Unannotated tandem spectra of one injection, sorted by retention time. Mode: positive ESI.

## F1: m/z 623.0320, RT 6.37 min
strong (>30%): 477.9852 540.0040 558.0151 623.0313
medium (5-30%): 269.9234 289.9303 290.9154 331.9443 351.9506 393.9636 413.9707 415.9655 455.9822 457.9780 475.9898 541.0070
weak (<5%): 125.9663 287.9356 291.9258 329.9472 353.9475 395.9593

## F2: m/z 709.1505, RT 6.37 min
strong (>30%): 709.1500
medium (5-30%): 357.0578
weak (<5%): 73.0137 223.0475 224.0460 225.0270 284.9982 286.9972 299.0533 300.0533 301.0485 355.0623 356.0610 358.0583 359.0186 360.0220 361.0175 373.0852 431.0806 537.4876 538.4849 707.1796

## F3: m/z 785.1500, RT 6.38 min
strong (>30%): 785.1487
weak (<5%): 225.0275 299.0489 341.0198 342.0103 355.0589 357.0469 358.0452 359.0213 360.0243 361.0132 415.0272 417.0316 429.0870 523.4631 767.1520 782.1932 783.1695

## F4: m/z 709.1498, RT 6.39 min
strong (>30%): 709.1484
medium (5-30%): 357.0595
weak (<5%): 223.0477 225.0290 226.0265 227.0232 284.9948 299.0468 300.0526 355.0601 356.0620 358.0610 359.0217 360.0241 361.0165 431.0777 523.4639 537.4861 538.4896 705.5052 706.5211 707.1838

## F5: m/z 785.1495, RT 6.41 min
strong (>30%): 785.1489
medium (5-30%): 783.1701
weak (<5%): 184.0528 194.9839 359.0264 523.4716 524.4751

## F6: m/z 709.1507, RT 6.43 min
strong (>30%): 709.1495
medium (5-30%): 537.4883 538.4908 539.4877 707.1680
weak (<5%): 85.0682 123.0889 223.0468 357.0624 381.2914 523.4701 705.5252 706.5296

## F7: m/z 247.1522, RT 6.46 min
strong (>30%): 124.0610
medium (5-30%): 98.0304 107.0328 120.0537 148.0637 154.0500 165.0917

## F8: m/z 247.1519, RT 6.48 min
strong (>30%): 124.0608
medium (5-30%): 98.0300 107.0313 120.0530 125.0641 148.0629 154.0528 165.0927
weak (<5%): 83.0296

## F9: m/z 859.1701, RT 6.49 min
strong (>30%): 859.1702
weak (<5%): 167.0346 223.0506 285.2332 299.0490 355.0604 356.0578 417.0341 418.9899 420.9923 421.9826 476.0099 477.0011 857.1749

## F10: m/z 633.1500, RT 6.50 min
strong (>30%): 633.1495
medium (5-30%): 223.0471 225.0334 284.9960 286.9951 299.0493 300.0514 301.0486 355.0609 356.0616 357.0589 358.0583 361.0183
weak (<5%): 73.0142 224.0482 226.0279 227.0240 266.9856 285.9986 359.0196 360.0206 373.0914

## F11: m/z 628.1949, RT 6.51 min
strong (>30%): 223.0470 284.9971 299.0499 355.0609 356.0614
medium (5-30%): 73.0140 149.0214 167.0340 224.0477 225.0269 266.9862 281.0383 285.9982 300.0504 301.0474 341.0091 357.0592 359.0195 360.0204 371.0920 372.0926 429.0817

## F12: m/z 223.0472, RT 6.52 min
strong (>30%): 190.9818 207.0144 208.9940
medium (5-30%): 169.0130 191.9828 208.0147 209.9955 210.9919 214.9703
weak (<5%): 73.0143 132.9881 151.0015 164.9631 180.9620 189.0028 192.9799 196.9544

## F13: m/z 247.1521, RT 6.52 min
strong (>30%): 124.0614 148.0635
medium (5-30%): 107.0321 120.0559 125.0656 154.0515 165.0931
weak (<5%): 98.0316 149.0828 172.0924

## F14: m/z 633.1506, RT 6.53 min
strong (>30%): 633.1501
medium (5-30%): 223.0468 224.0480 225.0281 284.9980 286.9950 299.0502 300.0505 301.0484 355.0612 356.0617 357.0598 358.0598 361.0181
weak (<5%): 73.0139 226.0275 227.0238 281.0396 285.9978 359.0204 360.0206 373.0906

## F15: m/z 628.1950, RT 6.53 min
strong (>30%): 223.0472 225.0271 284.9974 299.0505 355.0611 356.0618
medium (5-30%): 73.0139 167.0341 224.0475 266.9852 281.0387 285.9978 286.9953 300.0508 301.0482 341.0083 357.0590 359.0198 360.0206 371.0927 372.0937 429.0824

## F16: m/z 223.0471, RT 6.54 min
strong (>30%): 190.9818 207.0143 208.9939
medium (5-30%): 151.0007 169.0138 191.9835 192.9785 196.9570 208.0158 209.9949 210.9916
weak (<5%): 73.0140 189.0018 214.9687

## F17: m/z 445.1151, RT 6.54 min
strong (>30%): 149.0218 167.0345 225.0266 341.0069 359.0195 360.0201
medium (5-30%): 73.0137 91.0279 147.0420 150.0231 168.0344 207.0141 223.0452 226.0280 299.0495 324.9765 325.9783 342.0068 342.9876 343.9907 344.9831 361.0165

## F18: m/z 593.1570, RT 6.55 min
strong (>30%): 239.0792 284.9968 299.0500 355.0609 356.0609
medium (5-30%): 73.0141 149.0219 167.0342 221.0672 240.0807 266.9854 268.9663 281.0382 285.9978 286.9954 300.0509 301.0480 303.0083 344.9675 357.0582 400.9799 418.9896

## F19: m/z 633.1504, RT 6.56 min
strong (>30%): 633.1501
medium (5-30%): 223.0469 225.0313 225.0397 284.9976 286.9960 299.0510 301.0482 355.0617 356.0623 357.0594 358.0601
weak (<5%): 73.0138 224.0480 226.0281 227.0245 266.9861 285.9975 300.0513 359.0211 361.0185 373.0903

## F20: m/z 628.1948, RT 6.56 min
strong (>30%): 223.0471 225.0269 284.9977 299.0503 355.0612 356.0620
medium (5-30%): 73.0140 167.0343 224.0475 266.9851 281.0385 285.9980 286.9950 300.0510 301.0485 341.0087 357.0593 359.0201 360.0201 371.0933 372.0938 429.0831

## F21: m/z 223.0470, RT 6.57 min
strong (>30%): 190.9820 207.0144 208.9942
medium (5-30%): 73.0139 151.0013 169.0137 191.9826 192.9797 196.9570 208.0151 209.9946 210.9915
weak (<5%): 189.0023 214.9687

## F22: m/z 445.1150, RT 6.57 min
strong (>30%): 73.0140 149.0218 167.0343 225.0263 341.0085 342.9898 359.0199 360.0195
medium (5-30%): 91.0272 147.0421 150.0215 168.0354 207.0151 223.0463 226.0272 227.0212 284.9982 299.0494 324.9751 342.0078 343.9898 361.0179

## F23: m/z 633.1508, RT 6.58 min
strong (>30%): 633.1500
medium (5-30%): 223.0472 225.0315 284.9974 286.9949 299.0505 300.0509 301.0485 355.0609 356.0616 357.0594 358.0594 361.0185
weak (<5%): 224.0482 226.0276 227.0244 281.0387 283.0369 285.9982 359.0208 360.0203 373.0919

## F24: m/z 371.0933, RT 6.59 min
strong (>30%): 266.9854 268.9659 284.9971 299.0503
medium (5-30%): 73.0141 91.0272 149.0215 167.0334 169.0134 225.0267 267.9857 269.9651 270.9630 281.0386 283.0177 285.9972 286.9955 300.0507 301.0487 303.0069 355.0600
weak (<5%): 250.9541

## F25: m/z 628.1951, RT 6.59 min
strong (>30%): 223.0470 225.0269 284.9972 299.0504 355.0611 356.0615
medium (5-30%): 73.0140 149.0216 167.0340 224.0478 266.9852 281.0383 285.9977 286.9947 300.0506 301.0482 341.0083 357.0587 359.0198 360.0201 371.0930 429.0826

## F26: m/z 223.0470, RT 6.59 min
strong (>30%): 190.9819 207.0143 208.9941
medium (5-30%): 73.0142 151.0010 169.0138 191.9823 196.9561 208.0148 209.9945 210.9919
weak (<5%): 132.9888 192.9797 214.9683

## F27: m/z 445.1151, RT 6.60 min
strong (>30%): 149.0215 167.0342 225.0263 341.0078 359.0197 360.0216
medium (5-30%): 73.0140 91.0271 147.0419 150.0230 168.0344 207.0146 226.0271 227.0227 284.9971 299.0485 324.9756 325.9767 342.0082 342.9906 343.9872 361.0173

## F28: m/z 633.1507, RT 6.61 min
strong (>30%): 633.1502
medium (5-30%): 223.0470 224.0478 225.0297 284.9973 286.9963 299.0500 300.0511 301.0482 355.0614 356.0619 357.0594 358.0597 361.0184
weak (<5%): 73.0140 226.0282 227.0245 283.0361 285.9983 359.0213 360.0204 373.0920

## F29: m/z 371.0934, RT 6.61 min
strong (>30%): 266.9846 268.9659 284.9974 299.0497
medium (5-30%): 73.0136 91.0266 149.0210 167.0333 225.0270 250.9550 267.9871 269.9652 270.9632 281.0383 283.0190 285.9969 286.9948 300.0508 301.0469 303.0079 355.0598
weak (<5%): 265.0063

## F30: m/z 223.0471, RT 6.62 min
strong (>30%): 190.9820 207.0146 208.9941
medium (5-30%): 132.9882 151.0008 169.0143 191.9847 192.9792 196.9582 208.0151 209.9942 210.9899 214.9699
weak (<5%): 73.0141 162.9476 178.9435

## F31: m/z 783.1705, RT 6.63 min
strong (>30%): 783.1704
medium (5-30%): 223.0467 299.0496 355.0600 356.0623 357.0588
weak (<5%): 224.0502 225.0303 281.0407 284.9970 300.0505 301.0482 358.0595 359.0178 360.0173 361.0170 371.0903 372.0930 429.0842 430.0838 431.0833 781.2061

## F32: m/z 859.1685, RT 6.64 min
strong (>30%): 859.1687
weak (<5%): 149.0216 167.0341 223.0455 224.0474 225.0380 299.0499 300.0548 355.0557 356.0583 357.0491 358.0471 359.0222 360.0226 361.0180 415.0293 416.0321 417.0266 420.9955 489.0466 491.0496 857.1909

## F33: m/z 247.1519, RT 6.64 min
strong (>30%): 124.0606
medium (5-30%): 83.0299 107.0322 120.0539 148.0628 154.0495 165.0932
weak (<5%): 70.0316 125.0624 189.0896

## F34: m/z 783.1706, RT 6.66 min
strong (>30%): 783.1708
medium (5-30%): 223.0475 299.0507 355.0598 356.0612 357.0587
weak (<5%): 224.0500 225.0294 226.0281 281.0389 284.9958 285.9928 300.0519 301.0487 358.0589 359.0188 360.0207 361.0199 371.0917 429.0822 430.0830 431.0784

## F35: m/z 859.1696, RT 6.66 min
strong (>30%): 859.1685
weak (<5%): 149.0200 167.0329 223.0462 225.0435 281.0441 299.0502 301.0492 346.9661 355.0618 356.0649 357.0574 358.0364 359.0193 360.0210 361.0159 373.0948 415.0312 416.0331 417.0290 418.0309 857.1888

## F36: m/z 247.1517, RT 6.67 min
strong (>30%): 124.0611
medium (5-30%): 98.0318 107.0320 120.0551 148.0640 154.0510 165.0907
weak (<5%): 125.0652

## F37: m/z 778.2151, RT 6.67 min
strong (>30%): 223.0471 299.0503 355.0615 356.0623
medium (5-30%): 224.0471 225.0276 281.0385 284.9983 297.0708 300.0526 301.0472 341.0090 357.0575 359.0192 360.0206 361.0200 371.0940 372.0928 373.0826 429.0817 430.0834 431.0808

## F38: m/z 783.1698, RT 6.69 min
strong (>30%): 783.1693
medium (5-30%): 355.0598 356.0632 357.0582
weak (<5%): 223.0469 224.0485 225.0310 226.0259 281.0363 284.9972 285.9955 299.0503 300.0503 301.0462 358.0580 359.0209 360.0207 361.0163 429.0830 430.0828 431.0791 781.1981

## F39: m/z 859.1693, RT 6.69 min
strong (>30%): 859.1710
weak (<5%): 223.0483 224.0488 284.9990 299.0533 300.0524 301.0511 341.0078 345.9633 355.0607 356.0652 357.0429 358.0459 359.0187 360.0185 361.0190 415.0254 416.0355 417.0295 431.0747 489.0497 857.1840

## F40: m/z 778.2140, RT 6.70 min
strong (>30%): 223.0472 299.0500 355.0617 356.0616 429.0824
medium (5-30%): 149.0217 167.0346 224.0464 225.0257 281.0378 284.9976 285.9993 297.0701 300.0499 341.0076 357.0587 359.0190 361.0183 371.0940 372.0924 430.0823 431.0811

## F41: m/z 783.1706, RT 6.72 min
strong (>30%): 783.1694
medium (5-30%): 355.0627 356.0617 357.0586
weak (<5%): 223.0470 225.0316 226.0266 281.0414 284.9975 299.0506 300.0509 301.0487 358.0622 359.0197 360.0209 361.0187 371.0946 373.0866 429.0838 430.0826 431.0795 781.2017

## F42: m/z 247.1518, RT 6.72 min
strong (>30%): 124.0610
medium (5-30%): 98.0308 107.0330 120.0529 148.0637 154.0504 165.0936
weak (<5%): 83.0292 125.0638

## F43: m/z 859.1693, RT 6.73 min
strong (>30%): 859.1683
medium (5-30%): 857.1859
weak (<5%): 150.0223 223.0498 225.0255 239.0787 299.0504 301.0498 341.0115 344.9607 355.0613 356.0593 357.0371 359.0268 360.0186 361.0181 415.0266 416.0258 418.9909 431.0540

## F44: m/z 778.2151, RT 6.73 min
strong (>30%): 223.0461 299.0500 355.0608 356.0616 359.0210 429.0836
medium (5-30%): 73.0150 167.0334 224.0497 225.0295 281.0389 284.9980 297.0700 300.0511 341.0066 357.0606 360.0200 361.0173 371.0921 373.0851 430.0846 431.0822

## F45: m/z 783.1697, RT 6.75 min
strong (>30%): 783.1702
medium (5-30%): 355.0607 356.0609 357.0596
weak (<5%): 149.0200 223.0473 225.0308 227.0243 285.0005 285.9918 299.0489 300.0485 301.0464 359.0236 360.0224 361.0198 362.0128 393.2912 429.0803 430.0819 431.0821 781.1944

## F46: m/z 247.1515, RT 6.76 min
strong (>30%): 124.0612
medium (5-30%): 107.0328 120.0540 125.0648 148.0638 165.0921
weak (<5%): 98.0311 154.0505

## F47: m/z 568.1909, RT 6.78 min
strong (>30%): 223.0480 225.0262 237.0628 284.9964 299.0502 300.0511 355.0612
medium (5-30%): 73.0139 167.0339 224.0495 238.0639 239.0593 266.9843 281.0393 282.0390 285.9973 301.0474 310.3012 356.0626 357.0587 359.0179 371.0935

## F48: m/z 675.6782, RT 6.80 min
strong (>30%): 321.3041 338.3303 339.3345
medium (5-30%): 97.0721 111.0889 114.0642 121.0774 128.0808 139.0848 149.0225 149.1084 163.1273 184.1472 198.1665 205.1772 237.2066 268.2540 296.2815 303.2968 322.3094 419.9875 673.5197

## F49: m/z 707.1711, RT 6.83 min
strong (>30%): 707.1710
medium (5-30%): 223.0465 284.9969 299.0506 300.0504 301.0489 355.0607 356.0627 357.0602 358.0590 359.0188 360.0199 361.0181 373.0891 431.0814
weak (<5%): 167.0340 224.0488 225.0342 285.9990 286.9950 371.0921 430.0840

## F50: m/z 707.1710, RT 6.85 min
strong (>30%): 707.1700
medium (5-30%): 223.0469 284.9971 299.0505 300.0511 301.0476 355.0611 356.0616 357.0590 358.0592 359.0197 361.0173
weak (<5%): 224.0472 225.0318 285.9981 286.9957 343.0056 360.0198 371.0927 372.0938 373.0899 431.0814

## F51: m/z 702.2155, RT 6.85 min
strong (>30%): 223.0468 284.9974 299.0503 355.0611 356.0617 359.0198
medium (5-30%): 149.0216 167.0338 224.0479 225.0267 266.9856 281.0384 297.0706 300.0505 341.0085 357.0594 360.0206 361.0182 371.0927 372.0934 429.0827 430.0834

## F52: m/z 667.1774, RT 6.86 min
strong (>30%): 341.0078 359.0195 360.0205
medium (5-30%): 73.0139 147.0425 149.0217 167.0340 221.0671 225.0263 239.0795 240.0793 266.9846 284.9966 299.0499 342.0090 342.9973 355.0613 356.0614 361.0178 418.9885 429.0823 430.0833

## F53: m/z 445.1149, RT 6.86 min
strong (>30%): 149.0216 167.0337 225.0264 341.0078 342.9898 359.0193 360.0209
medium (5-30%): 73.0141 91.0270 147.0415 150.0229 168.0339 207.0155 223.0457 226.0265 227.0177 284.9967 299.0483 324.9754 342.0069 343.9883 361.0179

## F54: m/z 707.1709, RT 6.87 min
strong (>30%): 707.1700
medium (5-30%): 223.0472 225.0306 284.9970 286.9957 299.0505 300.0514 301.0481 355.0609 356.0617 357.0594 358.0593 359.0198 360.0206 361.0185
weak (<5%): 73.0140 224.0479 285.9982 343.0056 371.0928 373.0903 431.0810

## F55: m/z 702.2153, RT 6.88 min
strong (>30%): 223.0470 284.9973 299.0503 355.0611 356.0619 359.0197
medium (5-30%): 149.0217 167.0340 224.0481 225.0271 266.9854 281.0383 297.0709 300.0509 341.0088 357.0592 360.0206 361.0180 371.0928 372.0941 429.0829 430.0841

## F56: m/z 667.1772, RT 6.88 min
strong (>30%): 359.0199 360.0203
medium (5-30%): 73.0137 147.0423 149.0214 167.0338 221.0677 225.0262 239.0794 240.0798 266.9857 284.9973 299.0502 341.0081 342.0088 342.9959 355.0607 356.0612 361.0182 418.9886 429.0826 430.0832

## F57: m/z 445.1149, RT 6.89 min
strong (>30%): 149.0217 167.0342 225.0263 341.0075 359.0198 360.0190
medium (5-30%): 73.0141 91.0275 147.0425 150.0227 168.0342 207.0140 223.0468 226.0278 227.0211 299.0524 324.9757 325.9772 342.0077 342.9883 343.9880 361.0180

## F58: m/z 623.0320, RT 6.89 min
strong (>30%): 477.9849 540.0039 558.0137 623.0316
medium (5-30%): 289.9310 331.9434 351.9506 393.9639 413.9707 415.9658 455.9819 475.9896 541.0063
weak (<5%): 287.9358 290.9163 291.9279 353.9465 395.9601 457.9785

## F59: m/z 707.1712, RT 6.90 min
strong (>30%): 707.1702
medium (5-30%): 223.0469 284.9972 299.0505 301.0481 355.0610 356.0620 357.0593 359.0199 361.0180
weak (<5%): 167.0339 224.0479 225.0326 281.0388 285.9977 286.9954 300.0513 343.0065 358.0592 360.0201 373.0901 431.0815

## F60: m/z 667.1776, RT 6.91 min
strong (>30%): 341.0088 359.0200 360.0205
medium (5-30%): 73.0139 147.0423 149.0217 167.0341 221.0676 225.0266 239.0794 240.0806 266.9860 284.9973 299.0501 342.0089 342.9995 355.0609 356.0620 361.0182 418.9889 429.0829 430.0830

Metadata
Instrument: impact HD
This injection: run type: pooled QC
Dataset: Human Skin Microbiome Isolates
MassIVE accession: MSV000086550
